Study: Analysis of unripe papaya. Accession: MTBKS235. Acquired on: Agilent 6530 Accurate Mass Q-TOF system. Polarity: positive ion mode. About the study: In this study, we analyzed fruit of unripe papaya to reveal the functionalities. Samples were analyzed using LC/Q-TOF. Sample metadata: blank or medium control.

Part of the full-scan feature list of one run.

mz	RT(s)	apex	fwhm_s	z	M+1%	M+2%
98.970	687	1.2e3	4	-	-	-
143.960	687	1.9e3	40	-	-	-
186.962	688	1.8e3	10	-	-	-
176.027	690	2.0e3	4	-	-	-
204.986	690	1.4e3	4	-	-	-
116.053	691	1.8e3	14	-	-	-
99.968	691	1.6e3	34	-	-	-
142.053	691	1.5e3	6	-	-	-
112.958	691	2.0e3	18	-	-	-
959.964	692	2.2e3	22	-	-	-
156.973	692	1.5e3	3	-	-	-
189.962	692	1.4e3	3	-	-	-
116.979	692	1.7e3	3	-	-	-
131.929	692	1.7e3	5	-	-	-
172.975	692	1.4e3	2	-	-	-
237.976	692	1.2e3	3	-	-	-
176.031	692	1.7e3	2	-	-	-
233.985	692	1.4e3	14	-	-	-
99.927	693	1.3e3	5	-	-	-
237.980	694	1.5e3	3	-	-	-
156.973	694	1.3e3	5	-	-	-
204.981	694	1.6e3	2	-	-	-
186.962	695	1.8e3	3	-	-	-
217.958	695	1.2e3	4	-	-	-
176.028	695	2.0e3	8	-	-	-
124.963	695	1.3e3	7	-	-	-
204.985	695	1.6e3	3	-	-	-
109.944	695	1.2e3	18	-	-	-
131.932	696	1.6e3	4	-	-	-
116.979	696	1.3e3	3	-	-	-
189.970	697	1.3e3	7	-	-	-
156.969	697	1.3e3	2	-	-	-
142.960	698	2.0e3	3	-	-	-
189.965	698	1.5e3	2	-	-	-
100.934	699	1.6e3	14	-	-	-
143.958	699	1.6e3	2	-	-	-
102.013	699	1.3e3	4	-	-	-
117.935	699	2.1e3	104	-	-	-
99.968	699	1.5e3	14	-	-	-
159.970	699	1.3e3	2	-	-	-
283.262	700	1.3e3	20	-	-	-
237.980	700	1.3e3	4	-	-	-
142.962	701	2.0e3	5	-	-	-
159.968	701	1.5e3	4	-	-	-
59.049	701	1.4e3	2	-	-	-
116.976	701	1.3e3	2	-	-	-
204.982	702	1.4e3	4	-	-	-
121.138	702	1.8e3	18	-	-	-
111.982	702	1.3e3	2	-	-	-
154.967	702	2.2e3	5	-	-	-
142.053	702	1.3e3	14	-	-	-
193.046	703	1.2e3	9	-	-	-
176.030	703	1.8e3	3	-	-	-
126.964	703	1.3e3	4	-	-	-
77.501	704	1.3e3	3	-	-	-
184.984	704	1.3e3	16	-	-	-
129.969	705	1.2e3	13	-	-	-
99.927	705	1.4e3	8	-	-	-
156.969	705	1.3e3	2	-	-	-
189.968	705	1.5e3	12	-	-	-
70.958	706	1.5e3	25	-	-	-
139.965	707	2.3e3	25	-	-	-
143.960	707	1.9e3	16	-	-	-
154.966	707	1.2e3	2	-	-	-
99.929	707	1.2e3	4	-	-	-
237.975	708	1.2e3	3	-	-	-
159.968	710	1.5e3	7	-	-	-
139.964	711	2.2e3	2	-	-	-
217.957	711	1.3e3	7	-	-	-
77.502	711	1.3e3	13	-	-	-
694.138	711	1.2e3	3	-	-	-
176.028	713	2.1e3	15	-	-	-
154.965	714	1.5e3	5	-	-	-
237.981	714	1.2e3	3	-	-	-
139.964	714	2.2e3	3	-	-	-
217.957	714	1.3e3	3	-	-	-
142.054	715	1.2e3	6	-	-	-
112.958	715	1.9e3	8	-	-	-
237.978	715	1.7e3	6	-	-	-
154.967	716	1.3e3	8	-	-	-
159.969	716	1.4e3	10	-	-	-
186.962	717	1.9e3	6	-	-	-
116.981	717	1.4e3	2	-	-	-
176.026	717	1.6e3	2	-	-	-
156.973	717	1.4e3	3	-	-	-
204.984	717	1.6e3	16	-	-	-
99.927	718	1.4e3	19	-	-	-
233.987	718	1.4e3	7	-	-	-
172.973	719	1.9e3	32	-	-	-
98.972	719	1.2e3	5	-	-	-
154.968	720	1.6e3	16	-	-	-
189.966	720	1.6e3	3	-	-	-
99.968	721	1.6e3	17	-	-	-
100.936	721	1.8e3	6	-	-	-
98.971	721	1.2e3	3	-	-	-
233.984	721	1.2e3	4	-	-	-
142.962	721	2.5e3	7	-	-	-
175.017	721	1.3e3	5	-	-	-
204.985	722	1.9e3	8	-	-	-
283.263	722	1.2e3	3	-	-	-
